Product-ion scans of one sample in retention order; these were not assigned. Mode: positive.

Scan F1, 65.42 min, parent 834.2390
STRONG (>10%) at m/z 149.0449 / 184.0734 / 221.0844 / 222.0851 / 223.0807 / 225.0432 / 239.0950 / 281.0511 / 282.0516 / 283.0485 / 285.0096 / 299.0618 / 300.0618 / 301.0590 / 341.0175 / 355.0701 / 356.0706 / 357.0676 / 359.0282 / 415.0369 / 416.0370 / 417.0349.

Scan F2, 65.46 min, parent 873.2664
STRONG (>10%) at m/z 184.0509 / 490.4803 / 492.5211 / 599.6044 / 687.7531 / 688.7839 / 812.7242 / 813.6805 / 814.6672 / 854.9140 / 855.8497.
WEAK (<10%) at m/z 478.4388 / 506.4050 / 689.7933 / 690.8514 / 714.8313 / 723.0172 / 784.7568 / 827.1675 / 828.1008 / 835.7743 / 856.8088.

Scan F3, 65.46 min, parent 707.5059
STRONG (>10%) at m/z 327.0778 / 328.0812 / 329.0839 / 453.2185 / 454.2223 / 455.2249 / 579.3595 / 580.3625 / 581.3666.
WEAK (<10%) at m/z 707.5066.

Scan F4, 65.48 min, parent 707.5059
STRONG (>10%) at m/z 454.2967 / 579.4925 / 580.4603 / 581.4504.
WEAK (<10%) at m/z 184.0345 / 327.1205 / 453.2901 / 455.2903.

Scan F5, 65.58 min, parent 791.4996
STRONG (>10%) at m/z 184.0733 / 185.0768 / 186.0776.
WEAK (<10%) at m/z 95.0852 / 109.1011 / 124.9997 / 322.0141 / 606.5504.

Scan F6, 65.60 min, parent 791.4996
STRONG (>10%) at m/z 184.0368 / 185.0236 / 322.0297 / 417.5079 / 435.5359 / 606.6967 / 772.8318 / 774.6778.
WEAK (<10%) at m/z 186.1365 / 333.4104 / 434.4891 / 605.7883 / 607.6779 / 649.6784 / 650.7598 / 666.7518 / 667.7617 / 731.7681 / 732.7836 / 747.5809 / 761.6641 / 773.8521.

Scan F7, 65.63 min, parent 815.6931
STRONG (>10%) at m/z 184.0409 / 185.0006 / 797.8174.
WEAK (<10%) at m/z 185.9864 / 797.0128.

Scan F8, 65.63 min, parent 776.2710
STRONG (>10%) at m/z 149.0448 / 184.0734 / 185.0770 / 221.0844 / 223.0810 / 225.0431 / 652.6011.
WEAK (<10%) at m/z 124.9996 / 146.9818 / 151.0416 / 222.0848 / 226.0434 / 227.0393 / 239.0949 / 241.0916 / 281.0514 / 282.0518 / 283.0486 / 297.1016 / 299.0626 / 300.0624 / 301.0599.

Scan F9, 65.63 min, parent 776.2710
STRONG (>10%) at m/z 184.0316 / 221.0598 / 222.0478 / 223.0590 / 295.0602 / 296.1171 / 297.1029 / 369.1666 / 370.1904 / 371.1707 / 372.1746 / 373.1535 / 652.7267 / 759.2620.
WEAK (<10%) at m/z 224.0451 / 225.0199 / 283.0499 / 298.1203 / 299.0723 / 392.3293 / 591.6696 / 758.3380.

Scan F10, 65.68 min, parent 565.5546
STRONG (>10%) at m/z 113.0050 / 127.1279 / 141.0613 / 155.1138 / 169.0936 / 183.2050 / 197.1592 / 211.2018 / 239.2433 / 253.2720 / 281.3064 / 291.3410 / 297.2982 / 309.2946 / 536.7170 / 537.6982 / 547.6641 / 548.6510.
WEAK (<10%) at m/z 165.2117 / 267.2873 / 529.5880 / 546.6451.

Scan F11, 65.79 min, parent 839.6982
STRONG (>10%) at m/z 183.9769 / 779.7737 / 780.7219 / 792.7197 / 821.7908.
WEAK (<10%) at m/z 184.8929 / 654.7585 / 656.7581 / 751.8164 / 754.7551 / 762.6416 / 774.8534 / 821.1311 / 822.7029 / 830.3696.

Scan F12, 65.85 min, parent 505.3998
STRONG (>10%) at m/z 151.1624 / 379.4675 / 487.5903 / 488.6645.
WEAK (<10%) at m/z 123.0562 / 165.1625 / 179.1030 / 183.2230 / 221.2673 / 253.2625 / 267.3138 / 281.2437 / 351.4349 / 369.3856 / 429.3755 / 435.4706 / 445.5423 / 447.4908 / 449.6537 / 461.4374 / 477.7059 / 496.7146.

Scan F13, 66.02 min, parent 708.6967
STRONG (>10%) at m/z 563.6259 / 585.5507 / 604.6221 / 633.1661 / 633.8231 / 650.8995 / 651.8377 / 653.6103 / 663.7217 / 664.5452 / 691.5857 / 708.6990.
WEAK (<10%) at m/z 409.4183 / 410.4406 / 425.3870 / 565.7717 / 597.7168 / 646.7999 / 649.5868 / 652.9749 / 674.7999 / 692.5375.

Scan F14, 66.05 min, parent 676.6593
STRONG (>10%) at m/z 113.1067 / 126.0266 / 151.9195 / 184.0735 / 264.2672 / 321.7472 / 341.0884 / 383.4273 / 619.9528 / 658.6542 / 674.0577.

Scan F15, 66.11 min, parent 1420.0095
STRONG (>10%) at m/z 575.6119 / 593.2791 / 769.7801 / 825.6006 / 827.5770 / 845.5771 / 853.5271 / 871.4902 / 873.5822 / 1020.1858 / 1265.0992 / 1346.7020 / 1360.1970 / 1401.9159 / 1403.6357.
WEAK (<10%) at m/z 435.9048 / 835.7584 / 855.7661 / 859.5254 / 1019.2754 / 1329.6624 / 1376.4625.

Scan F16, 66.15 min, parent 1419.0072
STRONG (>10%) at m/z 777.5958 / 826.7064 / 841.0416 / 853.6155 / 871.3618 / 899.7162 / 932.1014 / 934.0819 / 1049.9296 / 1078.3619 / 1117.3964 / 1134.2097 / 1165.5660 / 1192.1486 / 1216.6390 / 1221.4547 / 1348.3018 / 1358.3989 / 1362.4656 / 1388.2079 / 1389.3843 / 1401.3739.

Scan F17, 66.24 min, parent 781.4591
STRONG (>10%) at m/z 340.0500 / 389.4337 / 407.4456 / 764.5021.
WEAK (<10%) at m/z 277.2950 / 305.3694 / 319.3620 / 333.3756 / 762.7852 / 763.7942.

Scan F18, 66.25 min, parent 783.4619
STRONG (>10%) at m/z 340.0392 / 341.9854 / 389.4421 / 390.4450 / 391.4744 / 407.4830 / 408.4872 / 409.4844 / 723.5770 / 724.5729 / 765.3923 / 766.5431.
WEAK (<10%) at m/z 183.9829 / 293.3369 / 307.2688 / 334.4047 / 341.0724 / 406.1204 / 599.6041 / 600.7101 / 722.5834 / 763.9710.

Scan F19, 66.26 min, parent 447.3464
STRONG (>10%) at m/z 85.0694 / 99.0525 / 141.0923 / 289.1224 / 307.2148.
WEAK (<10%) at m/z 83.1078 / 148.9840 / 167.0192 / 287.3549 / 431.2762.

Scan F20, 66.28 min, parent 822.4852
STRONG (>10%) at m/z 183.9845 / 763.6413.
WEAK (<10%) at m/z 184.8931 / 264.2965 / 462.4638 / 518.3137 / 526.4604 / 549.6351 / 554.5063 / 637.7877 / 639.0156 / 639.7846 / 642.7708 / 681.7100 / 695.0880 / 724.7222 / 737.8943 / 761.5747 / 762.7437 / 779.7293 / 804.1676 / 804.9268.

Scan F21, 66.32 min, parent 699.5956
STRONG (>10%) at m/z 357.3018 / 375.2820 / 429.3367 / 681.6491.
WEAK (<10%) at m/z 251.1961 / 269.2363 / 339.3279 / 385.4362 / 411.3292 / 413.4676 / 680.4597 / 682.4156.

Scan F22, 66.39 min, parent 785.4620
STRONG (>10%) at m/z 184.0083 / 390.4758 / 725.6267 / 726.6451 / 767.7960.
WEAK (<10%) at m/z 185.1301 / 389.4360 / 391.4751 / 393.4622 / 394.4043 / 500.5291 / 503.3981 / 533.6313 / 601.7339 / 602.6881 / 644.8192 / 658.8526 / 661.6851 / 727.7720 / 756.1435 / 766.8921 / 768.5630.

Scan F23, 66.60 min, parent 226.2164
STRONG (>10%) at m/z 140.0592 / 141.0653 / 152.1956 / 155.1222 / 166.0807 / 167.0999 / 169.2119 / 184.1136 / 193.2425 / 208.0916 / 209.1838.
WEAK (<10%) at m/z 123.1137 / 135.1432 / 136.0509 / 150.0444 / 154.1869 / 168.0275 / 169.9316 / 184.9771 / 191.1086 / 194.2286 / 195.0958.

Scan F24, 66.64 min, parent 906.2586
STRONG (>10%) at m/z 149.0449 / 221.0845 / 225.0431 / 239.0950 / 266.9992 / 281.0512 / 285.0097 / 299.0618 / 341.0177 / 344.9769 / 355.0702 / 359.0285 / 400.9846 / 415.0369 / 429.0884.
WEAK (<10%) at m/z 147.0657 / 167.0555 / 184.0734 / 207.0325 / 326.9657 / 418.9951 / 475.0036.

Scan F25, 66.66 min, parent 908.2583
STRONG (>10%) at m/z 149.0448 / 221.0844 / 222.0852 / 223.0806 / 225.0431 / 239.0951 / 281.0509 / 285.0096 / 299.0616 / 300.0620 / 341.0175 / 342.0179 / 343.0155 / 355.0701 / 356.0703 / 357.0677 / 359.0285 / 360.0288 / 361.0262 / 415.0365 / 429.0886 / 431.0873.

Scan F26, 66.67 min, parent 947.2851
STRONG (>10%) at m/z 184.0734 / 185.0760 / 306.0088.
WEAK (<10%) at m/z 104.1062 / 146.9815 / 152.1581 / 196.8786 / 200.1974 / 322.7037 / 393.9573 / 499.3698 / 507.5566 / 546.9349 / 679.5496 / 907.9614 / 921.5176.

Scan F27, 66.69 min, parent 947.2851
STRONG (>10%) at m/z 492.5431 / 520.5415 / 764.7523 / 784.8036 / 811.7978 / 815.8619 / 826.7536 / 828.4927 / 835.9374 / 861.7647 / 862.8187 / 883.9008 / 886.7888 / 887.7858 / 888.8605 / 900.6277 / 902.9823 / 903.8537 / 912.1519 / 929.0493 / 929.9697 / 931.0085.

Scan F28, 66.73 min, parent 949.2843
STRONG (>10%) at m/z 490.5693 / 492.5170 / 765.7140 / 863.9498 / 864.7878 / 865.5954 / 888.6602 / 889.8514 / 890.7006 / 931.1384 / 932.1071 / 932.9617.
WEAK (<10%) at m/z 520.5963 / 764.7885 / 810.1670 / 811.8456 / 818.8967 / 826.6760 / 839.0998 / 876.0248 / 903.8434 / 913.8889.

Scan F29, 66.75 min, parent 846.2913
STRONG (>10%) at m/z 149.0448 / 184.0733 / 207.0323 / 221.0843 / 225.0430 / 239.0949 / 281.0510 / 295.1029 / 299.0615 / 355.0698.
WEAK (<10%) at m/z 146.9816 / 147.0656 / 167.0553 / 209.0114 / 227.0224 / 285.0093 / 313.1139 / 341.0171 / 359.0282 / 369.1211 / 663.5700 / 787.5615.

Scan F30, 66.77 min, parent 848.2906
STRONG (>10%) at m/z 149.0448 / 184.0733 / 221.0842 / 222.0847 / 223.0805 / 225.0429 / 239.0950 / 281.0509 / 299.0615.
WEAK (<10%) at m/z 147.0653 / 167.0554 / 207.0321 / 226.0429 / 227.0387 / 241.0916 / 282.0513 / 283.0487 / 295.1028 / 300.0613 / 301.0589 / 355.0686 / 788.5668.

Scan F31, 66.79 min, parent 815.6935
STRONG (>10%) at m/z 184.0295 / 185.0088 / 797.8010.
WEAK (<10%) at m/z 186.0305.

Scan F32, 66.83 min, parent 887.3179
STRONG (>10%) at m/z 183.9313 / 504.5351 / 602.4807 / 704.6684 / 826.9214 / 827.7322 / 828.6876 / 829.4977 / 843.9286 / 868.8425 / 869.7735.
WEAK (<10%) at m/z 478.4335 / 505.4952 / 506.5085 / 603.3458 / 605.4300 / 630.5133 / 631.4440 / 837.8601 / 852.0771 / 855.6310 / 870.6385.

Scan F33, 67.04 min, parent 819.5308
STRONG (>10%) at m/z 321.9955 / 445.5323 / 463.5019 / 760.6807 / 802.3934.
WEAK (<10%) at m/z 184.0893 / 277.3414 / 305.3086 / 347.4215 / 462.1570 / 480.7855 / 634.7439 / 678.5962 / 759.1355 / 759.7888 / 801.2040 / 810.4048 / 811.2524.

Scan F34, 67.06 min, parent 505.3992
STRONG (>10%) at m/z 445.4554 / 487.5463 / 488.4026.
WEAK (<10%) at m/z 123.0732 / 151.1351 / 193.1719 / 221.2281 / 239.2679 / 253.2427 / 283.1768 / 309.3741 / 323.3911 / 359.3279 / 417.4063 / 433.4214 / 443.4516 / 446.4912 / 447.4990 / 449.4903 / 461.9451 / 496.1807 / 497.1285.

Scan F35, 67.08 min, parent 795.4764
STRONG (>10%) at m/z 184.0067 / 339.9810 / 403.4912 / 421.4838 / 612.7739 / 654.8091 / 735.6494 / 736.6693 / 777.9726 / 778.7574.
WEAK (<10%) at m/z 184.9996 / 264.3000 / 420.1925 / 611.7039 / 614.7263 / 615.9786 / 633.7675 / 653.6916 / 664.9138 / 697.7194 / 737.6382 / 776.7705.

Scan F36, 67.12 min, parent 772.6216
STRONG (>10%) at m/z 183.9977 / 712.6720 / 713.6761.
WEAK (<10%) at m/z 221.0896 / 295.1497 / 299.0867 / 369.1327 / 504.4433 / 508.4665 / 566.7606 / 631.6668 / 641.8100 / 712.0562 / 729.5831 / 753.8846 / 754.8068 / 755.7167.

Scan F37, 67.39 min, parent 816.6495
STRONG (>10%) at m/z 184.0174 / 185.0689 / 676.8701 / 799.9409.
WEAK (<10%) at m/z 186.1237 / 525.4899 / 553.3580 / 631.8960 / 632.8091 / 662.6791 / 676.0649 / 719.7854 / 758.0336 / 758.7703 / 759.8582 / 761.7407 / 774.9534 / 800.8510 / 801.6911.

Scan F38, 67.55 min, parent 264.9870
STRONG (>10%) at m/z 222.9770 / 223.9782 / 224.9790 / 264.9872.
WEAK (<10%) at m/z 221.9927 / 247.9742.

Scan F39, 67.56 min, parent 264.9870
STRONG (>10%) at m/z 133.0528 / 151.1374 / 246.2481 / 247.2518.
WEAK (<10%) at m/z 109.1158 / 111.1376 / 123.0997 / 124.0691 / 135.1060 / 141.1142 / 149.0149 / 155.1596 / 163.1986 / 175.1740 / 177.1516 / 189.1812 / 205.1873 / 207.1938 / 208.9796 / 219.2455 / 221.9824 / 237.2642.

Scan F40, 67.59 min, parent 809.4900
STRONG (>10%) at m/z 340.0557 / 417.4937 / 435.4956 / 750.7177 / 792.4537.
WEAK (<10%) at m/z 184.0427 / 291.3567 / 305.3763 / 319.3977 / 434.1263 / 625.6643 / 626.6471 / 749.6386 / 790.4773 / 791.3359.

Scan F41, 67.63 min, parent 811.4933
STRONG (>10%) at m/z 146.9817 / 184.0732 / 605.5476 / 627.5261 / 627.5903 / 628.5336 / 751.4932 / 751.6051 / 752.6110.
WEAK (<10%) at m/z 169.0636 / 185.0764 / 325.8425 / 327.8909 / 329.9225 / 336.6624 / 490.1831 / 606.5552 / 617.5029 / 626.5761 / 750.5343 / 752.5013.

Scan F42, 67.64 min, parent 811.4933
STRONG (>10%) at m/z 184.0658 / 417.5090 / 418.4839 / 419.4964 / 435.5005 / 436.4911 / 437.4927 / 751.6732 / 752.6648 / 793.5959.
WEAK (<10%) at m/z 340.0049 / 341.0482 / 341.9878 / 506.4634 / 627.6313 / 628.6134 / 712.8577 / 750.8516 / 753.5605 / 767.8026 / 792.6472 / 794.5891.

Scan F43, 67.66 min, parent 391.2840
STRONG (>10%) at m/z 113.0788 / 148.9567 / 166.9794 / 261.0883 / 279.1636.
WEAK (<10%) at m/z 373.3389.

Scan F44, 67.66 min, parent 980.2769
STRONG (>10%) at m/z 147.0657 / 149.0449 / 167.0556 / 207.0323 / 221.0844 / 225.0430 / 239.0951 / 266.9985 / 281.0511 / 285.0097 / 299.0617 / 326.9660 / 341.0177 / 344.9765 / 355.0701 / 359.0286 / 400.9850 / 415.0367 / 429.0884.
WEAK (<10%) at m/z 324.9854 / 418.9952 / 475.0022.

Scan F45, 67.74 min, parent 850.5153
STRONG (>10%) at m/z 183.9978 / 790.7535 / 791.7502.
WEAK (<10%) at m/z 185.0226 / 492.4857 / 538.6227 / 566.2121 / 576.6801 / 666.7228 / 667.7823 / 709.7776 / 768.7850 / 792.7388 / 807.8709 / 832.7990 / 833.8154 / 841.8876.

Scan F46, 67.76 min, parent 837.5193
STRONG (>10%) at m/z 146.9818 / 184.0733 / 653.6032 / 654.6140 / 778.6062.
WEAK (<10%) at m/z 185.0770 / 614.6224 / 632.6349 / 652.5977 / 777.5947.

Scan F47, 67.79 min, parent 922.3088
STRONG (>10%) at m/z 146.9817 / 149.0448 / 184.0734 / 207.0327 / 221.0844 / 222.0847 / 223.0811 / 225.0430 / 226.0435 / 227.0397 / 239.0949 / 281.0514 / 299.0620 / 653.6022 / 654.6186 / 738.5161.
WEAK (<10%) at m/z 147.0660 / 167.0554 / 185.0773 / 240.0957 / 282.0497 / 283.0499.

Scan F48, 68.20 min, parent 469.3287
STRONG (>10%) at m/z 329.2480 / 409.4064 / 410.4167 / 411.3774 / 426.7851 / 430.4526 / 431.2919 / 433.5029 / 440.4367 / 451.3020 / 452.5083.
WEAK (<10%) at m/z 128.9967 / 189.1072 / 193.2000 / 330.1704 / 412.8590.

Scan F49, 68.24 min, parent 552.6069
STRONG (>10%) at m/z 296.3300 / 297.3521 / 352.3633 / 496.3810 / 533.7165 / 534.6927 / 535.7012.
WEAK (<10%) at m/z 356.4114.

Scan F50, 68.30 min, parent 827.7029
STRONG (>10%) at m/z 184.0155 / 809.8943.
WEAK (<10%) at m/z 185.0901 / 575.5577 / 600.8071 / 686.7311 / 767.8004 / 768.7352 / 792.0551 / 810.8240 / 818.4283 / 819.3548.

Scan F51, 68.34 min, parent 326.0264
STRONG (>10%) at m/z 266.0599 / 267.0451 / 308.2674 / 309.3289.
WEAK (<10%) at m/z 88.0163 / 153.1450 / 169.1902 / 182.1717 / 183.0267 / 185.1141 / 207.1220 / 212.2336 / 226.2362 / 233.2245 / 265.0477 / 268.0871 / 269.3025 / 270.1943 / 281.1360 / 284.2897 / 291.1078 / 307.3260.

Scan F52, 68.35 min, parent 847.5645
STRONG (>10%) at m/z 104.1067 / 146.9819 / 184.0734 / 264.2681 / 614.6269.
WEAK (<10%) at m/z 95.0854 / 109.1008 / 121.1006 / 125.0001 / 185.0767 / 215.0298 / 216.0309 / 262.2546 / 263.9969 / 265.2703 / 322.0158 / 369.9793 / 371.9745 / 392.3889 / 492.3015 / 492.7989 / 639.3861.

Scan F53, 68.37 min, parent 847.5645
STRONG (>10%) at m/z 473.5293 / 491.5756 / 531.1605 / 531.9333 / 632.7172 / 633.7387 / 662.8005 / 787.7037 / 788.7607 / 808.9797 / 817.9480 / 829.9426 / 838.4807 / 839.2797.
WEAK (<10%) at m/z 184.0724 / 522.5553 / 532.6158 / 634.8962 / 815.7951 / 817.1445 / 818.8766 / 828.9900.

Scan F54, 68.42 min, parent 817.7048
STRONG (>10%) at m/z 184.0197 / 184.9996 / 799.8359.
WEAK (<10%) at m/z 186.0317 / 758.8014 / 798.8763 / 800.8649.

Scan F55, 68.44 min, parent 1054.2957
STRONG (>10%) at m/z 147.0657 / 149.0448 / 167.0554 / 221.0844 / 222.0851 / 225.0432 / 239.0949 / 281.0511 / 282.0514 / 285.0098 / 299.0620 / 300.0616 / 341.0175 / 342.0184 / 344.9764 / 355.0700 / 356.0703 / 359.0285 / 360.0288 / 400.9843 / 415.0365 / 416.0364.

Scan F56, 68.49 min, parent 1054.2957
STRONG (>10%) at m/z 147.0658 / 149.0449 / 167.0555 / 207.0323 / 221.0845 / 225.0432 / 239.0948 / 266.9991 / 281.0511 / 285.0096 / 299.0618 / 324.9848 / 326.9657 / 341.0175 / 344.9763 / 355.0701 / 359.0286 / 400.9843 / 415.0371.
WEAK (<10%) at m/z 209.0120 / 283.0304 / 418.9952.

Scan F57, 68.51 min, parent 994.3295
STRONG (>10%) at m/z 147.0648 / 149.0446 / 184.0736 / 207.0321 / 221.0840 / 225.0429 / 239.0944 / 281.0510 / 295.1019 / 299.0627.
WEAK (<10%) at m/z 94.1197 / 167.0548 / 189.8588 / 292.7369 / 330.9598 / 355.0706 / 390.0361 / 405.1472 / 462.1343 / 639.2718 / 697.3250 / 839.3217.

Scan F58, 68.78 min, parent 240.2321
STRONG (>10%) at m/z 86.0565 / 141.1362 / 152.0656 / 154.1215 / 155.1309 / 166.2093 / 169.2010 / 180.2028 / 181.1474 / 182.0518 / 198.1577 / 205.1269 / 222.1996 / 223.1446.
WEAK (<10%) at m/z 72.0678 / 135.1040 / 136.0451 / 139.1017 / 150.1655 / 168.1041 / 195.1684 / 208.1725.

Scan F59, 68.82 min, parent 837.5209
STRONG (>10%) at m/z 445.5138 / 463.5043 / 778.7066.
WEAK (<10%) at m/z 340.0005 / 654.7314 / 777.9507 / 779.3314 / 820.3786.

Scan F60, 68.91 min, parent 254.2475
STRONG (>10%) at m/z 86.1003 / 155.1793 / 164.1783 / 168.1361 / 169.1822 / 195.2302 / 212.1669 / 219.2281 / 222.2560 / 236.1844 / 237.2104.
WEAK (<10%) at m/z 59.9964 / 111.1048 / 136.9302 / 153.1908 / 180.1411 / 196.0541 / 197.0795 / 198.0452 / 211.1090 / 218.2457 / 220.2325.

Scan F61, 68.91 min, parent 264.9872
STRONG (>10%) at m/z 222.9769 / 223.9781 / 224.9788 / 264.9870.
WEAK (<10%) at m/z 221.9927 / 247.9715.

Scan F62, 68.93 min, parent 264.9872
STRONG (>10%) at m/z 132.0806 / 133.1494 / 153.1048 / 205.1881 / 206.2086 / 223.0225 / 246.2277 / 247.2304 / 248.1487.
WEAK (<10%) at m/z 125.1325 / 136.8915 / 139.0929 / 147.1368 / 151.1596 / 165.1483 / 177.1795 / 178.1454 / 180.2236 / 189.2090 / 193.0686 / 219.2012 / 237.2000.

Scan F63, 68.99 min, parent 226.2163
STRONG (>10%) at m/z 86.0788 / 140.1406 / 141.1533 / 155.1076 / 166.0666 / 167.1363 / 168.1212 / 169.1780 / 180.1577 / 184.0763 / 185.0330 / 191.1096 / 192.1922 / 193.2496 / 208.2266 / 209.1830.
WEAK (<10%) at m/z 136.1772 / 138.1235 / 153.0121 / 164.1016 / 182.9596 / 194.2042.

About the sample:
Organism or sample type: Homo sapiens
MS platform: LTQ Orbitrap Velos
Sample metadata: method: lipidomics LC-MS/MS, positive mode, HSS T3, LTQ Orbitrap Velos; treatment: mock infection (no virus); time: 48 h; material: primary lung fibroblasts
Data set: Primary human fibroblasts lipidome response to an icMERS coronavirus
